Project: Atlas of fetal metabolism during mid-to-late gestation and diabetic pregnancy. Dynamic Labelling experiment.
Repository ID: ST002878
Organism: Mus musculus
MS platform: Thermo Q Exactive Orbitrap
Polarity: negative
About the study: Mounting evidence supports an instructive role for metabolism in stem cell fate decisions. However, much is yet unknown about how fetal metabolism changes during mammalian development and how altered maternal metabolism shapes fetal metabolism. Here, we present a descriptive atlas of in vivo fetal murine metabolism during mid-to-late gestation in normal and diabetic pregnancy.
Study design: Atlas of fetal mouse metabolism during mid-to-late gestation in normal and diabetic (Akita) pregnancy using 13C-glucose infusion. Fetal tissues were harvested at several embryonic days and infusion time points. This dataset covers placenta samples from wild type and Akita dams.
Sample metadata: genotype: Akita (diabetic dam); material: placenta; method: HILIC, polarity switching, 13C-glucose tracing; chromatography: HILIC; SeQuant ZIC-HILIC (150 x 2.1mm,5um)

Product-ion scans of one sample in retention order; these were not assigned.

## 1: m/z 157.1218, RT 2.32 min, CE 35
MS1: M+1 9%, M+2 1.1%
157.1218,100; 113.0594,7

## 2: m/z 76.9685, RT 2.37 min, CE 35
76.9685,100; 59.9658,1

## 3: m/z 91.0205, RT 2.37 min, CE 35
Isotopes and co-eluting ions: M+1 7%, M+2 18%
74.9893,100; 91.0205,29; 75.9606,13

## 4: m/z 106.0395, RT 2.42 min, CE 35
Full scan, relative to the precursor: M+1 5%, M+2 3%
106.0394,100; 65.0131,16; 64.0177,10

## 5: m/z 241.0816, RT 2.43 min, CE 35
197.1526,100; 162.0608,80; 74.0640,72; 54.0595,69

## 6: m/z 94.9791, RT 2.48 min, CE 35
76.9684,100; 94.9790,61

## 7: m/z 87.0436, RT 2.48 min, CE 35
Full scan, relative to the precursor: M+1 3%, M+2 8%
87.0435,100

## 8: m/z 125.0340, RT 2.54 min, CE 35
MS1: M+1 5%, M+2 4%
125.0340,100; 96.9585,7; 112.0420,3; 56.8931,3; 50.8945,2

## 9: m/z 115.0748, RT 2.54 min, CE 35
115.0748,100; 71.0487,28; 71.0123,21; 61.0576,5

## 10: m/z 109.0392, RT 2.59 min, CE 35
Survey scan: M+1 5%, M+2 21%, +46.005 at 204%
70.0512,100; 77.6559,97; 57.0565,93; 52.7771,76; 63.1699,72

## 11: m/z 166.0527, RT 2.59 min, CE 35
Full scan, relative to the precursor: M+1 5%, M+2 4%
166.0528,100; 79.9558,36; 80.9636,2

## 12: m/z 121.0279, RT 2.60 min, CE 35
121.0280,100; 79.9558,26; 93.0329,19; 94.9919,7; 76.9577,6

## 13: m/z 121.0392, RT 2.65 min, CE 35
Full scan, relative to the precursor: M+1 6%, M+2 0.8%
121.0391,100; 79.9557,28; 93.0329,15; 76.9574,6; 116.0398,5

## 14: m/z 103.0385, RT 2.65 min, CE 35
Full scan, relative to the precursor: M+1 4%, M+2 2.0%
103.0385,100; 57.0331,31; 101.0229,2; 85.0281,2; 91.9027,1

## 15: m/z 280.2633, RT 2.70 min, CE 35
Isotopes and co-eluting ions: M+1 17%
280.2623,100; 58.0284,54; 216.8795,8; 269.7478,8; 142.9251,8; 94.9956,8; 70.9868,7

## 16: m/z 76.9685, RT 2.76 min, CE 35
76.9685,100; 59.9658,1

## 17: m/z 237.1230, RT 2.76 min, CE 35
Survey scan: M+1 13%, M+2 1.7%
237.1234,100; 193.1331,18; 124.0064,2

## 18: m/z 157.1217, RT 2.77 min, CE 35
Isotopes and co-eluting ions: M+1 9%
157.1218,100; 113.0592,8; 134.9717,2; 79.9388,2

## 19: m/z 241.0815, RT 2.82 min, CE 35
94.9234,100; 117.9115,90; 184.0146,89; 129.9904,73

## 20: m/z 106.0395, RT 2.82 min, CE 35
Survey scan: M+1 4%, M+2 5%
106.0395,100; 65.0130,13; 64.0177,10; 78.0790,3

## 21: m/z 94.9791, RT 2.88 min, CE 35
76.9685,100; 94.9791,60

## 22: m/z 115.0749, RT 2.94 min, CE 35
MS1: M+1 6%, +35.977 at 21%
115.0748,100; 71.0488,39; 71.0122,24; 73.0392,14; 71.0522,7; 81.9777,7; 60.0193,6; 50.9806,6

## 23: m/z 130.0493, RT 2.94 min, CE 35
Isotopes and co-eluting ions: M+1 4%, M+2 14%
88.0388,100; 130.0489,16; 58.0284,9

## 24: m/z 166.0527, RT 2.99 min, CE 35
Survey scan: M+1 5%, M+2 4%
166.0528,100; 79.9558,40; 80.9638,3; 106.9792,2

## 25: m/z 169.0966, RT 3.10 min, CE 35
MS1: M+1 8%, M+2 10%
169.0967,100; 150.9868,10; 125.0958,6; 71.0123,6; 123.0543,5; 81.9514,4; 82.0284,4; 94.9849,3; 57.0629,3

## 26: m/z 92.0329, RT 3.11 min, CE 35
92.0329,100; 65.0130,6; 75.9888,3; 74.0223,3; 61.9889,2

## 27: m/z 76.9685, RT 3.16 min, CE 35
76.9685,100; 59.9658,1

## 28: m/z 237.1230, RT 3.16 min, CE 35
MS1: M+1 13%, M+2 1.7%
237.1234,100; 193.1329,17; 107.0486,3; 122.1449,2; 81.0379,2; 85.0393,2

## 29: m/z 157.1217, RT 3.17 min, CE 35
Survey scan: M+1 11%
157.1219,100; 113.0594,11; 130.0395,3; 107.0787,2

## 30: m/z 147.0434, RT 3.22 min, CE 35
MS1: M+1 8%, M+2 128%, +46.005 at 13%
61.9868,100; 95.9607,85

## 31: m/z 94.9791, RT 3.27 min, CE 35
76.9685,100; 94.9791,57

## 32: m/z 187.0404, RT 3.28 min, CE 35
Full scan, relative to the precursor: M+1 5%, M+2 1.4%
187.0404,100; 115.0192,48; 71.0123,2

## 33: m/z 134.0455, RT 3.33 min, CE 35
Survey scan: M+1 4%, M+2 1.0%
134.0456,100; 107.0347,12; 92.0238,2; 116.9195,1; 65.0129,1

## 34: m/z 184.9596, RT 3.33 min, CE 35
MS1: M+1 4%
74.0233,100; 114.9568,78; 100.0023,47; 141.0905,46; 140.0522,27; 133.8200,26; 139.0914,23; 56.0222,20

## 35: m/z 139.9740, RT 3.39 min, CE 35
73.0280,100; 113.9332,56; 135.8827,46; 116.1016,41

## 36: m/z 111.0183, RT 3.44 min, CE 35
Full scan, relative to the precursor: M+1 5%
111.0184,100; 87.0071,1; 84.0177,1; 63.0319,1; 54.0031,1

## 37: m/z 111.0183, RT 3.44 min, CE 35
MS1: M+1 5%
68.9943,100; 75.5250,11; 88.5863,11; 52.5120,9; 52.8850,8; 53.0297,8

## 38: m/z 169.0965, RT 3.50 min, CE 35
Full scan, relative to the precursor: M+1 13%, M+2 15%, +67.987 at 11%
169.0967,100; 125.0957,7; 71.0123,6; 97.0213,5; 92.0189,4; 83.9783,4; 82.0998,4

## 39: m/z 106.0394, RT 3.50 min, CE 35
106.0395,100; 65.0130,12; 64.0178,9; 90.6310,2; 51.3988,2

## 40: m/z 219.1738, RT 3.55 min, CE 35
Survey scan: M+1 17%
219.1741,100; 157.0757,7; 212.5258,1; 91.1846,1; 149.5759,1; 65.6812,1; 95.0848,1; 121.7099,1; 59.8367,1; 67.5023,1; 90.4813,1

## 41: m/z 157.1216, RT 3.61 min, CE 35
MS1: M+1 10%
157.1219,100; 113.0593,8; 73.0278,6; 134.9717,4; 118.9731,2

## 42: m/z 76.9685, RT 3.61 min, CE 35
76.9685,100; 59.9658,1

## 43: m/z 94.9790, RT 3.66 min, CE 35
76.9685,100; 94.9790,60

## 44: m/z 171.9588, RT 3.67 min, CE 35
73.0280,100; 115.0749,95; 161.9492,79; 110.9360,62

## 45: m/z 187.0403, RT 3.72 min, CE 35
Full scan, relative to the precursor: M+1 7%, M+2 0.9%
187.0404,100; 115.0192,50; 71.0122,3

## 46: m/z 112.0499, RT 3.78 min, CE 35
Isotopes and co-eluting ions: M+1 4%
112.0501,100; 83.7056,2; 68.6859,1; 96.3479,1; 85.3778,1; 62.4060,1; 51.4292,1

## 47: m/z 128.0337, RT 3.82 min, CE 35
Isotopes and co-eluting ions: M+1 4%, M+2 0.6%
128.0337,100; 82.0282,2; 84.0440,1; 65.0230,1

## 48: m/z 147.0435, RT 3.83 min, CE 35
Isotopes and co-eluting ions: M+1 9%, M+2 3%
61.9869,100; 147.0435,20; 119.0487,6

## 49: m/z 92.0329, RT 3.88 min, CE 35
92.0329,100; 65.0130,4; 74.0221,3; 83.8024,2; 54.2402,2; 84.2058,2

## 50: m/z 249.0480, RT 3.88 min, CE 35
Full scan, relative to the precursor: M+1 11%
61.9869,100; 137.0227,8; 164.0698,6; 93.0331,5; 188.9377,4; 206.9492,4; 164.0564,3

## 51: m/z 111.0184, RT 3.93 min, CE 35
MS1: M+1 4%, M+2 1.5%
111.0184,100; 83.0123,1; 67.0287,1; 83.0485,1

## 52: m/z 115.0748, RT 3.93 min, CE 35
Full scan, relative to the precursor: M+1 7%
115.0747,100; 71.0123,27; 71.0487,26; 59.0124,7

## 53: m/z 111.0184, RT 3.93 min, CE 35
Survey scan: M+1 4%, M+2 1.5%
68.9943,100; 85.0278,17; 94.9789,14; 86.8703,11

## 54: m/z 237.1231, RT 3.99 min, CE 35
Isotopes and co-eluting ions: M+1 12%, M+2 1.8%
237.1234,100; 193.1329,16; 157.0113,4; 168.9240,2; 101.0903,2; 52.0059,1

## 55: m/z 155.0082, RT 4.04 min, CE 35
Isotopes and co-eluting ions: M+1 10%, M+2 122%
111.0184,100

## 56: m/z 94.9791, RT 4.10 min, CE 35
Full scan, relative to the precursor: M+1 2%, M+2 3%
76.9685,100; 94.9791,54

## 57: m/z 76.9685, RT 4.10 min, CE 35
76.9685,100; 59.9657,1

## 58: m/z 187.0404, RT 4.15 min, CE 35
187.0407,100; 125.0705,84; 145.0600,65; 127.0496,52; 115.0191,46; 125.0960,43; 58.0283,27; 169.0602,19; 112.0386,11; 128.0335,9; 59.0122,8; 101.0703,7; 55.9098,7

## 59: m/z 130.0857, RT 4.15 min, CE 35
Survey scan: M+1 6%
130.0857,100; 130.0653,1; 130.0385,1; 130.1060,1

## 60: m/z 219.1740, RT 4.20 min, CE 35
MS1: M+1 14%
219.1741,100; 131.0447,17; 74.0231,4; 175.0710,2; 87.0547,2; 104.8902,1; 201.0239,1
